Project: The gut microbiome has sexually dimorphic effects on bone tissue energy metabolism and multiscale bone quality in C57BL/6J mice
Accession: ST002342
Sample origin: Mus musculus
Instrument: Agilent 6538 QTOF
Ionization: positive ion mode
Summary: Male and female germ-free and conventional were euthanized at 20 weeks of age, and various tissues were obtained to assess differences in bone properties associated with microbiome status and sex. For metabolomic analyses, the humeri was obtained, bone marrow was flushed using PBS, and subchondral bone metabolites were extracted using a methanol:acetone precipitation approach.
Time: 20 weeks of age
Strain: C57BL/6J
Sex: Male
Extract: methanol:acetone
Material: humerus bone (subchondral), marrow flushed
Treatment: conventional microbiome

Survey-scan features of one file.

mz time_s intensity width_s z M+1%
134.940 1008 1.3e3 10 - -
120.952 1008 1.1e3 14 - -
217.097 1011 3.7e3 22 - -
294.896 1011 2.2e3 123 - -
231.905 1011 2.0e3 37 - -
193.991 1011 1.2e3 31 - -
130.978 1011 1.1e3 11 - -
158.972 1012 1.7e3 52 - -
288.918 1012 1.0e3 35 - -
425.210 1014 1.3e3 31 - -
270.912 1015 1.8e3 44 - -
100.074 1015 1.4e3 22 - -
149.021 1015 1.0e3 10 - -
114.955 1017 1.9e3 29 - -
136.045 1017 1.2e3 14 - -
162.916 1018 9.2e2 14 - -
105.940 1019 1.3e3 14 - -
130.922 1022 1.2e3 48 - -
138.101 1023 3.7e3 26 - -
114.951 1023 2.8e3 11 - -
130.155 1023 1.6e3 68 - -
218.915 1023 1.1e3 16 - -
214.136 1025 1.3e3 7 - -
168.946 1026 1.5e3 11 - -
245.095 1026 1.3e3 34 - -
266.954 1026 1.2e3 8 - -
168.951 1027 2.3e3 18 - -
116.992 1027 2.0e3 16 - -
130.982 1027 1.2e3 11 - -
193.923 1027 1.1e3 42 - -
132.075 1029 2.0e3 46 - -
205.905 1029 1.4e3 22 - -
128.960 1030 1.0e3 15 - -
305.239 1030 9.0e2 8 - -
381.291 1032 1.2e3 10 - -
126.961 1033 2.0e3 33 - -
111.943 1033 1.5e3 15 - -
120.968 1034 3.7e3 11 - -
117.931 1034 1.8e3 26 - -
342.231 1034 1.1e3 25 - -
110.956 1034 1.0e3 12 - -
105.008 1036 1.5e3 15 - -
135.001 1037 2.0e3 33 - -
285.276 1037 2.0e3 22 - -
130.978 1037 1.7e3 20 - -
231.905 1037 1.5e3 40 - -
110.970 1037 1.1e3 19 - -
191.938 1037 8.7e2 11 - -
124.036 1037 8.0e2 10 - -
162.916 1038 1.0e3 11 - -
106.047 1040 1.9e3 331 - -
132.075 1040 1.6e3 7 - -
276.886 1040 1.2e3 19 - -
118.907 1041 2.8e3 49 - -
120.949 1041 1.9e3 60 - -
142.949 1041 1.6e3 12 - -
102.123 1042 1.1e3 12 - -
107.006 1044 2.9e3 259 - -
141.957 1045 4.6e3 11 - -
142.945 1045 1.5e3 33 - -
297.158 1045 9.3e2 8 - -
217.097 1047 3.0e3 25 - -
100.939 1047 2.7e3 5 - -
112.987 1047 1.4e3 18 - -
108.077 1048 1.6e3 20 - -
289.119 1048 1.1e3 26 - -
113.006 1049 1.2e4 263 - -
158.972 1049 2.5e3 16 - -
132.063 1049 1.8e3 31 - -
178.024 1049 1.7e3 10 - -
102.951 1051 1.6e3 114 - -
137.041 1051 1.1e3 12 - -
136.045 1051 9.5e2 8 - -
110.970 1052 1.7e3 37 - -
1221.976 1052 1.6e3 278 - -
150.123 1052 1.4e3 27 - -
114.951 1053 2.1e3 11 - -
111.940 1053 1.9e3 75 - -
226.901 1053 1.8e3 8 - -
152.901 1053 1.1e3 10 - -
137.102 1055 2.0e3 26 - -
231.900 1055 1.6e3 10 - -
134.988 1055 1.4e3 42 - -
134.940 1056 2.0e3 57 - -
128.960 1056 1.5e3 14 - -
243.936 1056 1.3e3 30 - -
176.986 1056 1.1e3 12 - -
342.231 1056 9.6e2 8 - -
150.929 1057 1.3e3 11 - -
425.210 1057 1.2e3 19 - -
147.028 1059 3.0e3 189 - -
135.001 1059 1.6e3 26 - -
100.939 1061 2.8e3 8 - -
134.891 1061 1.3e3 23 - -
218.915 1061 1.2e3 8 - -
138.097 1063 3.4e3 50 - -
285.276 1063 1.8e3 14 - -
132.071 1064 2.3e3 41 - -
102.951 1064 1.8e3 25 - -
111.965 1064 1.4e3 22 - -
132.936 1064 1.2e3 11 - -
149.905 1064 1.2e3 8 - -
1543.932 1064 7.6e2 16 - -
161.977 1066 2.1e3 75 - -
134.887 1066 1.8e3 8 - -
126.062 1066 1.6e3 25 - -
178.024 1066 1.5e3 26 - -
244.915 1067 3.8e3 200 - -
143.995 1067 1.7e3 23 - -
133.008 1067 1.3e3 15 - -
270.912 1068 1.8e3 97 - -
214.915 1070 3.1e3 185 - -
208.906 1070 1.3e3 14 - -
142.974 1071 2.9e3 95 - -
425.210 1071 1.4e3 15 - -
150.933 1071 1.4e3 10 - -
100.074 1071 1.3e3 15 - -
123.135 1071 8.2e2 10 - -
217.097 1072 3.9e3 22 - -
110.974 1072 1.9e3 12 - -
166.936 1075 3.8e3 173 - -
104.104 1075 1.3e3 10 - -
137.106 1076 1.4e3 26 - -
224.909 1076 1.3e3 12 - -
168.933 1078 3.0e3 150 - -
192.937 1079 4.8e3 218 - -
137.962 1079 3.6e3 69 - -
102.053 1079 2.3e3 26 - -
108.077 1079 1.9e3 14 - -
132.063 1079 1.4e3 26 - -
111.943 1081 2.0e3 16 - -
231.905 1081 2.0e3 14 - -
226.901 1081 2.0e3 11 - -
121.964 1081 1.3e3 10 - -
100.939 1082 3.9e3 22 - -
130.982 1082 1.6e3 12 - -
266.954 1082 1.2e3 16 - -
217.103 1083 3.5e3 11 - -
126.961 1083 2.0e3 50 - -
301.134 1083 1.8e3 38 - -
243.936 1083 1.3e3 10 - -
295.188 1085 1.1e3 8 - -
285.271 1086 2.5e3 45 - -
150.933 1086 1.2e3 12 - -
226.906 1090 1.1e3 14 - -
138.101 1091 3.4e3 25 - -
161.977 1091 1.8e3 75 - -
425.210 1091 1.4e3 20 - -
150.929 1091 1.2e3 14 - -
132.099 1093 1.7e3 37 - -
215.083 1093 1.3e3 18 - -
217.097 1094 3.6e3 7 - -
105.008 1094 2.1e3 45 - -
150.912 1094 1.8e3 49 - -
137.962 1096 3.0e3 25 - -
110.974 1096 1.7e3 14 - -
178.024 1096 1.3e3 12 - -
134.891 1097 2.0e3 23 - -
266.954 1097 1.2e3 8 - -
243.936 1097 1.0e3 11 - -
158.959 1098 1.8e3 61 - -
172.856 1098 1.6e3 8 - -
114.985 1100 1.2e3 12 - -
110.970 1101 2.2e3 80 - -
102.951 1101 2.1e3 30 - -
342.231 1101 1.0e3 11 - -
99.998 1102 2.1e3 298 - -
204.889 1102 2.0e3 35 - -
118.907 1104 2.8e3 31 - -
276.886 1104 1.2e3 11 - -
201.883 1105 1.9e3 168 - -
105.068 1105 1.2e3 11 - -
109.099 1105 1.0e3 12 - -
138.097 1106 2.7e3 48 - -
131.959 1106 1.0e3 10 - -
140.956 1108 1.0e4 229 - -
194.932 1108 9.4e3 354 - -
285.276 1108 2.8e3 20 - -
152.901 1108 1.7e3 45 - -
126.965 1109 1.9e3 10 - -
113.939 1109 1.6e3 12 - -
305.239 1109 1.4e3 23 - -
109.073 1111 9.4e2 12 - -
115.975 1112 3.8e3 207 - -
1259.932 1112 1.7e3 275 - -
152.897 1112 1.4e3 11 - -
116.947 1112 1.3e3 25 - -
123.962 1113 8.0e3 191 - -
122.946 1113 6.9e3 170 - -
134.988 1113 1.6e3 34 - -
124.012 1115 2.7e3 40 - -
231.905 1115 1.6e3 22 - -
130.962 1115 1.3e3 10 - -
230.884 1117 5.9e3 102 - -
381.291 1117 1.4e3 19 - -
152.901 1119 2.0e3 97 - -
132.071 1119 1.6e3 20 - -
150.912 1120 2.3e3 49 - -
285.271 1120 2.0e3 20 - -
120.968 1121 6.8e3 11 - -
